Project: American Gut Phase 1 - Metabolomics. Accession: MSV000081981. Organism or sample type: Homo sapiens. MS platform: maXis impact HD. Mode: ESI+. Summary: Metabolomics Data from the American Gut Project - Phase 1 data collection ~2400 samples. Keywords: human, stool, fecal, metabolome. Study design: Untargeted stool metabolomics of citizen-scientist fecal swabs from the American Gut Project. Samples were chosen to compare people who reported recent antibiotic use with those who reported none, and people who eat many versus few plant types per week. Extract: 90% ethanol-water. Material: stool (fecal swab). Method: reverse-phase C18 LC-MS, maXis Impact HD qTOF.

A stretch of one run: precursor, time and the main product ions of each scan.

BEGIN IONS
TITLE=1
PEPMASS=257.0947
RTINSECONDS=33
240.1086 36
239.1484 27
239.1028 77
224.0496 18
223.0785 26
194.0806 20
130.0782 19
130.0452 47
129.0727 63
128.0693 999
112.0470 24
111.0433 387
86.0578 75
84.0434 97
END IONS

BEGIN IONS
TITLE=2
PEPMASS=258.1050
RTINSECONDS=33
240.1077 22
239.1007 95
194.0928 15
183.9976 13
133.0634 17
131.0514 14
130.0481 59
129.0722 62
128.0695 999
112.0465 43
111.0428 376
89.0603 13
86.0574 37
84.0438 105
END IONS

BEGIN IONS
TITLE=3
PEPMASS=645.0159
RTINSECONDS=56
645.0069 999
626.9440 407
602.0275 259
580.6172 222
564.1951 259
558.7504 395
475.4262 197
444.1081 222
439.0332 296
434.7499 234
294.8513 234
274.9934 234
252.7854 247
96.0065 444
END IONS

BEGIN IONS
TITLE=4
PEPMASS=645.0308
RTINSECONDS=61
624.8225 606
592.0881 727
574.4050 696
469.8000 484
435.8647 636
420.3270 696
349.9740 575
337.2023 636
311.9326 575
265.9373 787
135.0022 999
END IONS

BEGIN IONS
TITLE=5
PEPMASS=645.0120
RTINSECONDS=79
641.9974 633
637.9580 766
556.1680 965
523.8813 866
452.7572 633
421.8818 933
394.1854 866
375.4568 999
360.9949 633
359.2453 599
349.1495 799
334.8223 733
234.9232 566
226.9958 733
END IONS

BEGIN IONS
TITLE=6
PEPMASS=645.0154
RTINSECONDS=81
641.5045 970
604.1236 529
576.8437 941
559.0306 970
558.7642 558
548.2611 588
471.2865 794
432.8416 529
425.9059 676
400.8116 500
341.0115 764
316.9080 735
307.0025 794
287.9451 999
END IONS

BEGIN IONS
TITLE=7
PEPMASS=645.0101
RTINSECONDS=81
645.0125 999
641.9993 216
603.0629 342
588.8492 180
547.4958 198
542.9658 189
530.7891 171
520.0552 162
516.8379 162
463.0858 342
435.9035 225
363.8708 180
351.1838 243
274.8525 171
END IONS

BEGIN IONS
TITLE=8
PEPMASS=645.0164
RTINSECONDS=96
641.9975 856
618.0620 485
604.2803 485
600.1264 456
558.8144 571
467.7093 999
441.6860 599
405.8107 542
356.8357 771
354.7729 542
245.1088 799
END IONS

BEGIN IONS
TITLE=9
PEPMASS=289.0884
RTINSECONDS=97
289.0896 999
284.8743 75
260.0327 85
231.0810 130
215.0505 62
183.1775 91
152.0676 101
103.0754 78
END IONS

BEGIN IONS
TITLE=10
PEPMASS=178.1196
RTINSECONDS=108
178.1217 999
172.9544 67
157.0353 73
155.9719 90
150.0188 87
146.9676 70
144.0366 70
136.9304 79
128.9473 93
121.0618 79
119.0480 314
100.0761 98
91.0551 65
84.9571 79
END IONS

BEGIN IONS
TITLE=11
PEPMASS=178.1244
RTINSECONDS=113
178.1231 999
159.9702 75
159.9449 72
119.0474 350
114.9737 79
91.0537 102
END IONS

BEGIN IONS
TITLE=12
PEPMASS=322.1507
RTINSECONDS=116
303.1415 999
303.1056 166
294.9163 146
290.8718 125
277.1264 298
251.9984 125
218.9637 222
187.1145 208
183.0561 173
179.1628 187
168.9870 139
81.0313 180
END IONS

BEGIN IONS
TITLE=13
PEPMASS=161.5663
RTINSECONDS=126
149.0686 654
148.0562 999
146.9739 654
145.0161 327
143.9626 508
139.0540 799
137.9878 599
133.0974 399
120.0047 363
END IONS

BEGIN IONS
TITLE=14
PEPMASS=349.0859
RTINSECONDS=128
349.0889 999
339.9189 47
305.0918 58
297.0750 43
291.0669 76
265.0935 67
251.0785 89
247.0894 55
222.0751 62
221.0694 186
203.0606 183
199.1654 39
195.0569 39
177.0455 162
END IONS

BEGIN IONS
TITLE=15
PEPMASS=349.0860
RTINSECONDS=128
349.0838 999
313.7839 34
291.0735 126
251.0795 58
247.0899 19
221.0697 83
205.0401 23
195.0524 23
193.0398 19
177.2129 19
177.0446 63
159.0337 22
150.8939 21
115.0097 19
END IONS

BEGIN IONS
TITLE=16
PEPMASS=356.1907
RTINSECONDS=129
325.9948 225
311.1430 235
311.1023 274
297.0854 999
265.1234 343
245.2910 304
218.0237 284
207.0477 235
198.0287 353
194.0836 235
188.0396 323
172.1252 235
147.0249 264
99.9881 470
END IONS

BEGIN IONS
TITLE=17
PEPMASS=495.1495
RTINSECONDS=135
495.1454 999
492.0794 74
489.0240 91
455.7107 77
419.9550 85
410.0002 79
392.8361 71
375.2023 139
351.9675 68
333.1132 71
297.0369 60
238.9634 71
177.1570 62
79.0203 60
END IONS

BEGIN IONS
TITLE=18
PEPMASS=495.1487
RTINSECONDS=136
495.1459 999
493.0923 63
457.9105 75
434.0240 63
432.0244 63
401.9210 66
375.2115 106
342.7998 83
339.1501 63
309.0153 77
247.0476 72
144.0851 95
133.9699 89
122.0540 60
END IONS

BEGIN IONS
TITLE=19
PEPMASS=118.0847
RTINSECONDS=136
118.0848 999
96.5026 109
END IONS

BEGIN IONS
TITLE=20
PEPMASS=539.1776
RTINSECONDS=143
539.1771 999
486.1694 96
460.8997 90
441.2026 93
420.2204 90
419.2217 141
406.0259 106
378.8596 83
355.0298 99
346.0424 112
243.1177 80
241.1189 80
193.0409 102
160.9984 90
END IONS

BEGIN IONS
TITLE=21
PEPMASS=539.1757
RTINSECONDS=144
539.1752 999
537.2044 78
523.2726 76
505.9863 59
461.8286 57
455.9640 61
455.5358 59
455.1346 63
451.3591 55
419.1972 88
411.7124 65
332.1376 55
326.0770 65
239.0831 86
END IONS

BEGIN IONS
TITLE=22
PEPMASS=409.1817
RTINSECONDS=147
409.1819 999
407.1880 257
401.9911 25
389.0365 32
383.9905 25
367.9688 27
360.9713 27
337.0633 31
319.1282 44
279.0009 26
261.1239 26
255.9803 29
147.0842 37
140.0665 55
END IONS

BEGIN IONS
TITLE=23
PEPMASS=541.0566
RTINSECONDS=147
539.2720 14
391.0851 13
273.0227 92
272.0333 119
271.9898 12
271.0313 999
269.0617 10
182.7818 15
177.9709 16
158.0064 26
157.0116 21
156.0104 522
END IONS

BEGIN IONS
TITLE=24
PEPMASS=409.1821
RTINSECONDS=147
409.1864 197
407.1886 999
350.1847 21
349.1836 136
END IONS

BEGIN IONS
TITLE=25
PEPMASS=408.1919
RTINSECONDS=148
408.1925 999
350.1862 61
349.1836 555
END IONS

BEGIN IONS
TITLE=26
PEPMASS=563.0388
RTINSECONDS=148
551.3715 44
516.0280 42
502.2590 57
482.2541 52
481.2586 225
468.9723 47
435.1048 61
369.0461 60
311.0179 131
295.0129 67
294.0268 61
293.0123 999
271.0281 55
243.7709 51
END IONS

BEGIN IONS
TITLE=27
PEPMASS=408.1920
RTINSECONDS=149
408.1917 999
350.1862 103
349.1826 547
END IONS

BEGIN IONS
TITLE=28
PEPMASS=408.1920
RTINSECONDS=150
408.1911 999
350.1849 68
349.1819 600
END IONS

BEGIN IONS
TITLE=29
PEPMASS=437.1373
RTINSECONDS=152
437.1387 999
435.2275 47
399.2308 23
379.1305 142
377.0314 16
277.0994 27
273.0784 27
272.8979 15
265.0728 24
251.0795 15
230.9511 20
163.0266 50
159.0308 27
137.0140 20
END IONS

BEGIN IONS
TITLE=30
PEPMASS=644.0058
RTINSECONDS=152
644.0102 999
642.2462 162
641.2336 115
619.0546 91
605.6290 94
585.9304 88
582.0222 127
572.7438 97
496.0133 94
485.9172 91
455.3551 85
381.2780 127
352.8379 106
167.9985 88
END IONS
